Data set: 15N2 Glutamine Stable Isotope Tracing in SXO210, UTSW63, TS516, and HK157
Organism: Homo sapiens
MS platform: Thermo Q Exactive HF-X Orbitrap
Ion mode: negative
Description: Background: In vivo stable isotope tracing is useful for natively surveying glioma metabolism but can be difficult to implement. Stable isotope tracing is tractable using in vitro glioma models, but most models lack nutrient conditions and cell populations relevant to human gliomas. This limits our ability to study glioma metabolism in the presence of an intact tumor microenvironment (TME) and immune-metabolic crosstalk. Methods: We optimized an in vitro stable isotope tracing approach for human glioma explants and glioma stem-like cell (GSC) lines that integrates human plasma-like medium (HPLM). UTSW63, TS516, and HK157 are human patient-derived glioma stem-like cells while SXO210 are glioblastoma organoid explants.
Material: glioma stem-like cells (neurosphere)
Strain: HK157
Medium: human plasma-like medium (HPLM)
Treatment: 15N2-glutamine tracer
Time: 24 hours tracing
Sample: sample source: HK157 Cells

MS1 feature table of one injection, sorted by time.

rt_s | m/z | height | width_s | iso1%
92 | 203.021 | 4.3e4 | 15 | -
92 | 367.046 | 4.0e4 | 28 | -
93 | 225.007 | 6.4e4 | 14 | -
93 | 386.977 | 5.1e4 | 21 | -
93 | 105.018 | 4.0e4 | 8 | -
94 | 168.031 | 2.6e5 | 21 | -
94 | 167.020 | 2.1e5 | 51 | -
94 | 165.013 | 1.9e5 | 39 | -
94 | 133.004 | 1.6e5 | 58 | -
94 | 270.207 | 9.9e4 | 15 | -
94 | 109.942 | 8.0e4 | 16 | -
94 | 384.985 | 7.8e4 | 20 | -
94 | 230.045 | 7.0e4 | 35 | -
94 | 185.058 | 6.2e4 | 17 | -
94 | 150.988 | 5.6e4 | 25 | -
94 | 258.103 | 5.4e4 | 5 | -
94 | 138.941 | 5.2e4 | 14 | -
94 | 101.079 | 5.2e4 | 75 | -
94 | 187.026 | 4.8e4 | 18 | -
94 | 246.057 | 4.1e4 | 15 | -
94 | 146.046 | 4.1e4 | 22 | -
94 | 327.190 | 4.0e4 | 9 | -
94 | 123.020 | 3.8e4 | 22 | -
94 | 229.112 | 3.5e4 | 14 | -
95 | 143.140 | 3.7e5 | 6 | -
95 | 143.076 | 3.6e5 | 8 | -
95 | 143.104 | 2.4e5 | 8 | -
95 | 94.998 | 2.0e5 | 14 | -
95 | 195.042 | 2.0e5 | 158 | -
95 | 143.111 | 1.7e5 | 7 | -
95 | 225.110 | 1.1e5 | 8 | -
95 | 384.834 | 8.3e4 | 20 | -
95 | 143.117 | 7.7e4 | 7 | -
95 | 239.095 | 7.3e4 | 8 | -
95 | 77.970 | 6.8e4 | 17 | -
95 | 110.036 | 6.5e4 | 29 | -
95 | 193.026 | 6.2e4 | 14 | -
95 | 74.025 | 5.7e4 | 31 | -
95 | 122.024 | 5.7e4 | 24 | -
95 | 135.031 | 5.7e4 | 14 | -
95 | 140.986 | 5.0e4 | 21 | -
95 | 139.978 | 4.9e4 | 14 | -
95 | 135.045 | 3.5e4 | 8 | -
96 | 213.018 | 1.4e5 | 74 | -
96 | 272.032 | 8.8e4 | 38 | -
96 | 158.911 | 7.6e4 | 39 | -
96 | 85.999 | 7.2e4 | 15 | -
96 | 115.003 | 5.9e4 | 6 | -
96 | 462.299 | 5.8e4 | 9 | -
96 | 215.033 | 5.1e4 | 25 | -
96 | 108.983 | 4.7e4 | 21 | -
96 | 196.065 | 4.5e4 | 18 | -
96 | 167.057 | 4.1e4 | 9 | -
96 | 761.516 | 4.0e4 | 8 | -
96 | 266.151 | 4.0e4 | 10 | -
96 | 379.216 | 4.0e4 | 13 | -
96 | 117.055 | 3.9e4 | 10 | -
96 | 349.022 | 3.9e4 | 25 | -
97 | 143.071 | 1.7e5 | 13 | -
97 | 162.939 | 4.9e4 | 9 | -
97 | 154.966 | 4.8e4 | 10 | -
97 | 76.957 | 3.6e4 | 17 | -
99 | 450.359 | 1.7e5 | 29 | -
99 | 198.023 | 7.9e4 | 7 | -
99 | 329.233 | 6.9e4 | 21 | -
99 | 116.959 | 6.0e4 | 10 | -
99 | 176.010 | 5.9e4 | 29 | -
99 | 258.921 | 5.8e4 | 10 | -
99 | 193.015 | 4.4e4 | 18 | -
99 | 108.902 | 4.2e4 | 9 | -
99 | 139.975 | 4.1e4 | 22 | -
100 | 181.015 | 7.6e5 | 58 | -
100 | 179.021 | 7.5e5 | 177 | -
100 | 95.980 | 5.8e5 | 54 | -
100 | 197.010 | 3.7e5 | 63 | -
100 | 148.999 | 2.9e5 | 175 | -
100 | 160.015 | 2.5e5 | 39 | -
100 | 261.036 | 2.5e5 | 41 | -
100 | 136.943 | 2.3e5 | 39 | -
100 | 156.001 | 1.5e5 | 56 | -
100 | 120.035 | 1.5e5 | 48 | -
100 | 187.134 | 1.4e5 | 12 | -
100 | 132.020 | 1.1e5 | 37 | -
100 | 211.964 | 1.0e5 | 26 | -
100 | 464.314 | 9.3e4 | 28 | -
100 | 127.003 | 7.7e4 | 26 | -
100 | 200.912 | 6.2e4 | 13 | -
100 | 184.963 | 5.9e4 | 41 | -
100 | 155.947 | 5.3e4 | 8 | -
101 | 121.031 | 6.2e5 | 58 | -
101 | 232.037 | 3.6e5 | 177 | -
101 | 160.010 | 3.1e5 | 61 | 28
101 | 100.004 | 2.5e5 | 43 | -
101 | 241.962 | 1.1e5 | 6 | -
101 | 213.005 | 9.1e4 | 40 | -
101 | 342.228 | 6.8e4 | 13 | -
101 | 173.515 | 6.8e4 | 45 | -
101 | 117.034 | 5.6e4 | 8 | -
101 | 126.019 | 5.4e4 | 25 | -
101 | 222.975 | 5.3e4 | 21 | -
101 | 157.006 | 5.0e4 | 15 | -
101 | 215.021 | 4.9e4 | 24 | -
101 | 232.979 | 4.8e4 | 18 | -
101 | 163.971 | 4.8e4 | 32 | -
101 | 101.042 | 4.8e4 | 16 | -
101 | 150.947 | 4.5e4 | 7 | -
101 | 159.102 | 4.4e4 | 8 | -
101 | 236.021 | 4.4e4 | 28 | -
102 | 224.040 | 4.2e5 | 185 | -
102 | 241.039 | 1.2e5 | 28 | -
102 | 348.038 | 1.2e5 | 173 | -
102 | 164.994 | 1.2e5 | 152 | -
102 | 141.923 | 9.6e4 | 23 | -
102 | 262.095 | 9.1e4 | 21 | -
102 | 355.073 | 8.2e4 | 5 | -
102 | 309.170 | 7.5e4 | 28 | -
102 | 422.327 | 5.5e4 | 18 | -
102 | 155.037 | 5.0e4 | 7 | -
102 | 126.031 | 4.8e4 | 7 | -
102 | 155.010 | 4.7e4 | 10 | -
102 | 135.974 | 4.7e4 | 33 | -
102 | 240.016 | 3.9e4 | 20 | -
103 | 289.101 | 5.7e5 | 11 | 20
103 | 136.044 | 9.4e4 | 51 | -
103 | 137.012 | 7.9e4 | 63 | -
104 | 163.076 | 7.1e5 | 8 | -
104 | 224.853 | 2.2e5 | 8 | -
104 | 209.029 | 1.9e5 | 166 | -
104 | 329.190 | 1.2e5 | 15 | -
104 | 84.951 | 1.2e5 | 7 | -
104 | 80.965 | 1.0e5 | 6 | -
104 | 166.016 | 9.9e4 | 83 | -
104 | 160.911 | 9.4e4 | 52 | -
104 | 185.014 | 8.9e4 | 28 | -
104 | 78.959 | 6.3e4 | 11 | -
104 | 192.052 | 5.6e4 | 8 | -
105 | 165.979 | 2.7e5 | 9 | -
105 | 251.032 | 2.4e5 | 178 | -
105 | 218.010 | 1.4e5 | 164 | -
105 | 199.900 | 1.2e5 | 7 | -
105 | 127.015 | 8.5e4 | 35 | -
105 | 255.589 | 6.7e4 | 24 | -
105 | 321.027 | 6.6e4 | 23 | -
105 | 178.963 | 5.3e4 | 21 | -
107 | 238.858 | 6.5e5 | 7 | -
107 | 102.950 | 5.0e5 | 7 | -
107 | 200.129 | 4.4e5 | 9 | -
107 | 82.954 | 3.8e5 | 8 | -
107 | 100.940 | 2.7e5 | 6 | -
107 | 194.937 | 1.1e5 | 114 | -
107 | 300.891 | 1.1e5 | 8 | -
107 | 225.007 | 1.0e5 | 7 | -
107 | 480.309 | 9.7e4 | 31 | -
107 | 212.077 | 8.5e4 | 16 | -
107 | 77.633 | 7.0e4 | 7 | -
107 | 77.644 | 6.1e4 | 8 | -
108 | 171.102 | 6.2e5 | 9 | -
108 | 235.971 | 2.9e5 | 7 | -
108 | 224.855 | 2.8e5 | 6 | -
108 | 121.999 | 1.5e5 | 59 | -
108 | 156.998 | 1.1e5 | 38 | -
108 | 299.026 | 1.1e5 | 35 | -
108 | 136.991 | 9.8e4 | 23 | -
108 | 77.588 | 8.1e4 | 8 | -
108 | 180.024 | 8.0e4 | 16 | -
108 | 210.005 | 6.7e4 | 66 | -
108 | 185.923 | 6.1e4 | 8 | -
108 | 204.019 | 4.6e4 | 24 | -
109 | 112.985 | 5.4e5 | 7 | -
109 | 174.007 | 3.2e5 | 59 | 24
109 | 183.926 | 2.1e5 | 8 | -
109 | 168.986 | 1.7e5 | 7 | -
109 | 208.000 | 1.4e5 | 70 | -
109 | 96.985 | 1.1e5 | 33 | -
109 | 85.004 | 1.0e5 | 54 | -
109 | 182.019 | 1.0e5 | 24 | -
109 | 237.968 | 7.8e4 | 7 | -
109 | 186.077 | 7.3e4 | 27 | -
109 | 451.362 | 6.2e4 | 30 | -
109 | 136.045 | 5.6e4 | 13 | -
110 | 215.959 | 3.7e5 | 7 | -
110 | 285.126 | 2.5e5 | 15 | -
110 | 165.013 | 1.6e5 | 137 | -
110 | 181.035 | 1.5e5 | 10 | -
110 | 249.083 | 1.2e5 | 11 | -
110 | 384.833 | 9.5e4 | 11 | -
110 | 196.026 | 7.8e4 | 24 | -
110 | 214.963 | 7.4e4 | 7 | -
110 | 120.038 | 6.7e4 | 13 | -
110 | 464.314 | 6.0e4 | 17 | -
110 | 321.220 | 5.8e4 | 8 | -
110 | 145.041 | 5.6e4 | 6 | -
110 | 760.513 | 4.9e4 | 14 | -
111 | 174.954 | 1.4e5 | 40 | -
111 | 93.009 | 1.1e5 | 55 | -
111 | 113.024 | 7.7e4 | 58 | -
111 | 142.004 | 4.7e4 | 15 | -
112 | 166.054 | 6.6e5 | 62 | -
112 | 158.975 | 1.3e5 | 5 | -
112 | 197.049 | 1.3e5 | 6 | -
112 | 224.034 | 1.2e5 | 55 | -
112 | 115.920 | 1.1e5 | 6 | -
112 | 342.228 | 6.9e4 | 10 | -
112 | 199.592 | 6.6e4 | 15 | -
112 | 436.283 | 6.6e4 | 40 | -
112 | 176.994 | 6.5e4 | 17 | -
112 | 160.935 | 4.3e4 | 10 | -
113 | 186.997 | 2.6e5 | 178 | -
113 | 307.112 | 2.4e5 | 12 | -
113 | 149.994 | 2.3e5 | 173 | -
113 | 94.997 | 2.1e5 | 21 | -
113 | 145.087 | 1.2e5 | 5 | -
113 | 184.026 | 9.7e4 | 30 | -
113 | 94.979 | 8.8e4 | 10 | -
113 | 186.007 | 7.0e4 | 22 | -
113 | 225.149 | 6.9e4 | 7 | -
113 | 280.132 | 6.0e4 | 10 | -
113 | 186.041 | 5.2e4 | 45 | -
113 | 109.025 | 5.0e4 | 42 | -
113 | 269.248 | 4.2e4 | 5 | -
115 | 96.977 | 3.5e5 | 53 | -
115 | 255.087 | 2.2e5 | 29 | -
115 | 94.963 | 1.7e5 | 29 | -
115 | 132.923 | 1.1e5 | 24 | -
115 | 79.957 | 5.1e4 | 27 | -
115 | 199.097 | 4.6e4 | 12 | -
115 | 223.098 | 4.6e4 | 42 | -
116 | 249.078 | 2.3e5 | 18 | 26
116 | 264.158 | 1.7e5 | 8 | -
116 | 139.938 | 1.4e5 | 37 | -
116 | 125.006 | 9.0e4 | 8 | -
116 | 173.118 | 6.3e4 | 10 | -
116 | 292.891 | 5.7e4 | 10 | -
116 | 229.134 | 5.7e4 | 7 | -
116 | 524.299 | 5.4e4 | 16 | -
116 | 392.288 | 4.5e4 | 12 | -
116 | 160.999 | 3.7e4 | 6 | -
116 | 155.947 | 3.7e4 | 6 | -
117 | 232.924 | 1.8e5 | 39 | -
117 | 204.005 | 1.1e5 | 15 | -
117 | 272.032 | 1.0e5 | 20 | -
117 | 223.031 | 6.0e4 | 19 | -
117 | 399.188 | 5.6e4 | 16 | -
117 | 310.902 | 4.8e4 | 6 | -
117 | 177.055 | 4.7e4 | 5 | -
117 | 245.021 | 4.3e4 | 10 | -
117 | 141.937 | 4.1e4 | 12 | -
117 | 178.963 | 3.3e4 | 7 | -
118 | 213.024 | 6.4e5 | 186 | -
118 | 241.072 | 5.9e5 | 14 | 20
118 | 125.996 | 2.2e5 | 6 | -
118 | 153.020 | 1.6e5 | 73 | -
118 | 212.078 | 8.0e4 | 12 | -
118 | 129.030 | 7.0e4 | 17 | -
118 | 234.064 | 6.7e4 | 10 | -
118 | 116.962 | 6.2e4 | 8 | -
118 | 887.565 | 6.0e4 | 12 | -
118 | 233.924 | 4.0e4 | 10 | -
118 | 253.217 | 3.7e4 | 16 | -
118 | 76.982 | 3.5e4 | 63 | -
119 | 217.026 | 3.9e5 | 15 | -
119 | 163.015 | 1.6e5 | 6 | -
119 | 391.285 | 1.6e5 | 15 | -
119 | 188.951 | 1.4e5 | 6 | -
119 | 497.167 | 1.3e5 | 18 | 29
119 | 155.035 | 8.5e4 | 8 | -
119 | 385.172 | 8.4e4 | 10 | -
119 | 99.009 | 8.4e4 | 13 | -
119 | 197.079 | 7.8e4 | 6 | -
119 | 190.948 | 7.4e4 | 5 | -
119 | 93.034 | 7.1e4 | 6 | -
119 | 247.072 | 5.9e4 | 12 | -
119 | 165.007 | 4.6e4 | 30 | -
119 | 117.055 | 4.3e4 | 30 | -
119 | 120.020 | 3.5e4 | 13 | -
119 | 193.015 | 3.5e4 | 35 | -
120 | 137.024 | 4.7e5 | 6 | -
120 | 181.063 | 3.9e5 | 7 | -
120 | 199.090 | 3.3e5 | 14 | -
120 | 199.007 | 3.2e5 | 6 | -
120 | 351.038 | 1.0e5 | 186 | -
120 | 224.856 | 9.7e4 | 8 | -
120 | 237.124 | 8.3e4 | 12 | -
120 | 91.040 | 5.6e4 | 12 | -
120 | 187.134 | 5.6e4 | 6 | -
120 | 358.223 | 5.5e4 | 7 | -
120 | 143.035 | 5.3e4 | 16 | -
120 | 130.051 | 5.1e4 | 6 | -
120 | 136.012 | 5.0e4 | 13 | -
120 | 155.037 | 4.5e4 | 30 | -
120 | 154.063 | 4.4e4 | 6 | -
120 | 305.033 | 3.8e4 | 61 | -
120 | 149.060 | 3.7e4 | 8 | -
120 | 141.048 | 3.5e4 | 43 | -
120 | 373.045 | 3.5e4 | 13 | -
122 | 192.082 | 7.7e5 | 8 | 15
122 | 228.160 | 4.2e5 | 6 | 14
122 | 190.016 | 2.7e5 | 13 | -
122 | 333.091 | 2.7e5 | 7 | -
122 | 163.076 | 2.7e5 | 6 | -
122 | 157.087 | 2.2e5 | 7 | -
122 | 255.114 | 7.2e4 | 6 | -
122 | 135.986 | 6.9e4 | 10 | -
122 | 193.080 | 6.8e4 | 9 | -
122 | 156.005 | 6.5e4 | 55 | -
122 | 183.102 | 5.8e4 | 12 | -
122 | 250.039 | 5.3e4 | 6 | -
123 | 72.993 | 7.0e5 | 39 | -
123 | 185.074 | 4.6e5 | 6 | 14
123 | 215.032 | 8.6e4 | 83 | -
123 | 240.101 | 8.1e4 | 5 | -
123 | 211.965 | 8.1e4 | 5 | -
123 | 371.156 | 7.9e4 | 8 | -
123 | 185.998 | 7.6e4 | 12 | -
123 | 185.014 | 7.4e4 | 9 | -
123 | 76.971 | 4.7e4 | 17 | -
123 | 218.030 | 4.4e4 | 14 | -
123 | 123.020 | 4.3e4 | 23 | -
123 | 136.018 | 4.1e4 | 7 | -
123 | 180.006 | 3.9e4 | 8 | -
124 | 296.006 | 4.6e4 | 48 | -
124 | 198.965 | 4.2e4 | 13 | -
124 | 131.071 | 3.7e4 | 7 | -
125 | 134.996 | 1.2e5 | 15 | -
125 | 121.040 | 5.1e4 | 8 | -
125 | 164.035 | 4.2e4 | 10 | -
125 | 110.024 | 3.8e4 | 23 | -
126 | 72.009 | 1.9e5 | 28 | -
126 | 148.015 | 1.4e5 | 80 | -
126 | 136.993 | 4.5e4 | 7 | -
127 | 159.031 | 9.7e4 | 15 | -
127 | 122.967 | 4.4e4 | 74 | -
129 | 385.110 | 1.2e5 | 91 | -
129 | 236.021 | 4.2e4 | 115 | -
129 | 278.845 | 3.8e4 | 14 | -
130 | 171.012 | 4.0e5 | 29 | -
130 | 96.977 | 1.7e5 | 6 | -
130 | 168.985 | 1.2e5 | 19 | -
130 | 384.959 | 1.1e5 | 9 | -
130 | 199.951 | 7.6e4 | 12 | -
130 | 160.949 | 7.1e4 | 131 | -
130 | 95.986 | 4.3e4 | 16 | -
130 | 202.907 | 3.9e4 | 13 | -
131 | 224.021 | 5.0e5 | 260 | -
131 | 244.982 | 5.7e4 | 105 | -
131 | 167.010 | 5.2e4 | 43 | -
131 | 212.015 | 4.9e4 | 27 | -
131 | 162.960 | 4.8e4 | 35 | -
131 | 174.964 | 4.7e4 | 7 | -
131 | 136.018 | 3.4e4 | 10 | -
132 | 384.957 | 8.1e4 | 29 | -
132 | 168.976 | 5.0e4 | 43 | -
132 | 229.042 | 3.6e4 | 9 | -
133 | 246.057 | 6.6e4 | 26 | -
133 | 88.048 | 3.7e4 | 42 | -
134 | 168.985 | 1.4e5 | 15 | -
134 | 230.032 | 5.3e4 | 38 | -
134 | 164.984 | 3.5e4 | 21 | -
136 | 96.977 | 1.9e5 | 5 | -
136 | 230.913 | 4.0e4 | 19 | -
136 | 384.990 | 3.7e4 | 21 | -
137 | 160.015 | 2.4e5 | 50 | -
137 | 168.993 | 1.1e5 | 14 | -
137 | 384.985 | 1.0e5 | 65 | -
137 | 224.855 | 8.3e4 | 9 | -
137 | 80.012 | 4.7e4 | 51 | -
137 | 225.007 | 4.5e4 | 31 | -
138 | 129.019 | 6.3e4 | 39 | -
138 | 113.952 | 4.4e4 | 54 | -
138 | 127.040 | 3.8e4 | 9 | -
138 | 124.991 | 3.7e4 | 26 | -
138 | 162.982 | 3.3e4 | 14 | -
139 | 384.959 | 1.2e5 | 11 | -
139 | 223.034 | 5.3e4 | 15 | -
139 | 229.041 | 3.7e4 | 21 | -
139 | 185.118 | 3.6e4 | 19 | -
139 | 236.861 | 3.5e4 | 39 | -
139 | 182.964 | 3.3e4 | 12 | -
140 | 140.986 | 5.7e4 | 18 | -
140 | 168.977 | 4.3e4 | 55 | -
140 | 112.051 | 4.3e4 | 52 | -
140 | 172.015 | 3.6e4 | 21 | -
141 | 154.936 | 4.8e4 | 91 | -
141 | 132.946 | 3.8e4 | 20 | -
143 | 114.980 | 3.6e4 | 56 | -
143 | 185.005 | 3.5e4 | 13 | -
143 | 305.215 | 3.4e4 | 29 | -
144 | 96.977 | 2.4e5 | 9 | -
144 | 136.002 | 8.9e4 | 20 | -
144 | 349.022 | 7.0e4 | 21 | -
144 | 134.036 | 5.6e4 | 27 | -
144 | 139.975 | 5.5e4 | 86 | -
144 | 144.975 | 5.1e4 | 22 | -
144 | 120.020 | 3.9e4 | 47 | -
145 | 100.961 | 2.9e5 | 12 | -
145 | 139.007 | 8.5e4 | 14 | -
145 | 185.998 | 5.9e4 | 40 | -
145 | 197.958 | 3.7e4 | 19 | -
145 | 300.027 | 3.6e4 | 12 | -
146 | 196.900 | 7.6e4 | 92 | -
